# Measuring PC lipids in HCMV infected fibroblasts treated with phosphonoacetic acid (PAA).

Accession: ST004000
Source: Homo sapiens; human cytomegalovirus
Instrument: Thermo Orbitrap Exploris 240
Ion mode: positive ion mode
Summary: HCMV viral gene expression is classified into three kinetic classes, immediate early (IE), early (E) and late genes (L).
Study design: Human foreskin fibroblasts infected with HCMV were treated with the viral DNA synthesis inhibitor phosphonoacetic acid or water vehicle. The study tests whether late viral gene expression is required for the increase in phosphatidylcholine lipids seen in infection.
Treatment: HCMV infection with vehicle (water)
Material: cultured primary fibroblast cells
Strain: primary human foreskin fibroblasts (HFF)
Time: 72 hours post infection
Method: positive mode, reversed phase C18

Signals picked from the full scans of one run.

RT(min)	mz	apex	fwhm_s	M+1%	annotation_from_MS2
6.83	784.5103	1.2e6	15	-
6.89	510.4879	2.1e6	5	38	Cer 32:1;O2, C32H63NO3 [M+H]+
6.91	492.4772	2.7e6	5	30	C32H63NO3 [M+H-H2O]+
6.94	706.5379	7.0e7	11	42
6.94	728.5202	3.6e6	11	40
6.94	864.4946	9.8e5	8	47
6.96	729.5910	2.8e6	11	58	C41H82N2O6P+
6.96	712.4882	1.8e6	9	41
6.96	736.5863	1.3e6	9	47
6.96	702.5875	1.2e6	4	-
6.96	724.5698	8.5e5	4	-
6.97	690.5068	8.2e6	11	45
6.99	727.5721	2.4e6	7	42
7.01	705.5906	2.6e7	11	-	C39H82N2O6P+
7.01	707.5961	3.4e6	9	15
7.02	240.2685	1.2e7	5	22	C16H34N+
7.02	887.5608	1.8e6	7	51	C45H85O13P [M+Na]+
7.04	518.4930	3.6e6	6	50
7.04	911.5618	2.5e6	6	73	C47H85NaO13P+
7.05	906.6067	1.6e7	5	43
7.05	882.6060	1.1e7	4	44	PI 36:1, C45H85O13P [M+NH4]+
7.05	605.5500	6.7e6	4	30	C39H73O4+
7.05	629.5497	5.0e6	6	44
7.05	889.5794	4.4e6	4	41
7.05	865.5806	3.8e6	5	38	C45H85O13P [M+H]+
7.05	536.5033	3.6e6	8	36	C34H65NO3 [M+H]+
7.05	890.5100	2.6e6	11	-
7.05	1466.9105	1.5e6	6	-
7.05	1488.0969	1.3e6	9	79
7.07	756.5539	1.8e7	15	52	C42H78NO8P [M+H]+
7.07	706.5934	1.3e7	11	-
7.07	1464.0995	1.2e7	6	91
7.07	744.5535	1.2e7	14	37	C41H79NO8P+
7.07	717.5900	8.4e6	7	64
7.07	788.5436	5.7e6	8	53	PS 36:2, C42H78NO10P [M+H]+
7.07	762.5280	5.3e6	7	-	PS 34:1, C40H76NO10P [M+H]+
7.07	1237.8143	4.4e6	5	62	C63H117N2O21+
7.07	763.6030	1.6e6	5	-
7.07	776.5446	1.4e6	11	-
7.07	1438.0820	1.3e6	7	60
7.07	839.5613	1.1e6	12	-
7.09	732.5533	8.7e8	8	44
7.09	776.5908	4.0e6	9	42
7.09	762.6010	1.9e6	7	-
7.09	1448.0693	1.5e6	7	132
7.09	1496.0658	1.2e6	4	71
7.10	716.5223	6.0e7	6	42	C39H75NO8P+
7.10	754.5356	4.3e7	7	47
7.10	764.5222	2.0e7	5	47
7.10	770.5694	4.5e6	18	60
7.10	770.5089	4.5e6	9	58
7.10	738.5046	4.1e6	6	37	C39H74NNaO8P+
7.10	932.6213	2.5e6	7	62	C49H87O13P [M+NH4]+
7.10	794.5692	2.2e6	6	44	C45H81NO8P+
7.10	1476.0932	1.7e6	6	-
7.10	891.5143	1.7e6	7	-
7.10	778.5360	1.2e6	18	-
7.10	792.6102	9.7e5	11	-
7.12	740.5221	3.8e7	5	49
7.12	806.5692	1.6e7	9	51
7.12	720.5537	1.5e7	11	46	C39H79NO8P+
7.12	369.3516	6.7e6	7	32	C27H45+
7.12	722.5121	6.6e6	5	39	C41H73NO7P+
7.12	836.5434	3.5e6	7	34
7.12	1285.8132	2.8e6	3	-
7.12	763.5314	2.6e6	9	-
7.12	762.5036	1.8e6	6	-
7.13	1263.8299	1.2e7	5	79	C65H119N2O21+
7.13	814.5591	4.9e6	7	41
7.13	1490.1155	4.6e6	7	81
7.13	838.5590	2.4e6	12	-
7.13	972.7348	1.5e6	4	-
7.13	800.5800	1.2e6	4	-
7.13	632.4179	1.2e6	3	-
7.13	1514.1127	1.0e6	7	-
7.15	266.2842	4.9e6	5	-	C18H36N+
7.15	908.6217	4.0e6	6	52
7.15	506.4930	1.9e6	3	-	C33H64NO2+
7.15	631.5651	1.9e6	9	36	C41H75O4+
7.15	797.5278	1.2e6	11	-
7.15	891.5947	1.0e6	6	-
7.15	209.2012	9.2e5	22	-
7.18	780.5513	1.2e7	14	45	C42H80NO8P [M+Na]+
7.18	790.5357	4.2e6	6	44
7.18	1516.1308	2.1e6	8	107
7.18	916.5255	1.6e6	13	50
7.18	1357.8325	1.2e6	6	-
7.18	913.5746	8.8e5	11	-
7.20	758.5691	2.6e8	13	47
7.20	782.5693	5.2e7	11	48	C44H81NO8P+
7.20	796.5255	2.3e6	11	-
7.21	804.5499	2.1e6	13	70	C44H80NO8P [M+Na]+
7.23	788.5192	2.8e6	6	47
7.24	766.5378	2.3e7	6	48
7.24	698.5123	1.1e6	7	56
7.26	790.5593	1.7e7	14	54
7.26	832.5849	6.7e6	10	54	C48H82NO8P [M+H]+
7.26	742.5380	6.6e6	10	39
7.26	690.5431	2.1e6	11	52	C38H77NO7P+
7.28	812.5419	4.0e6	12	48
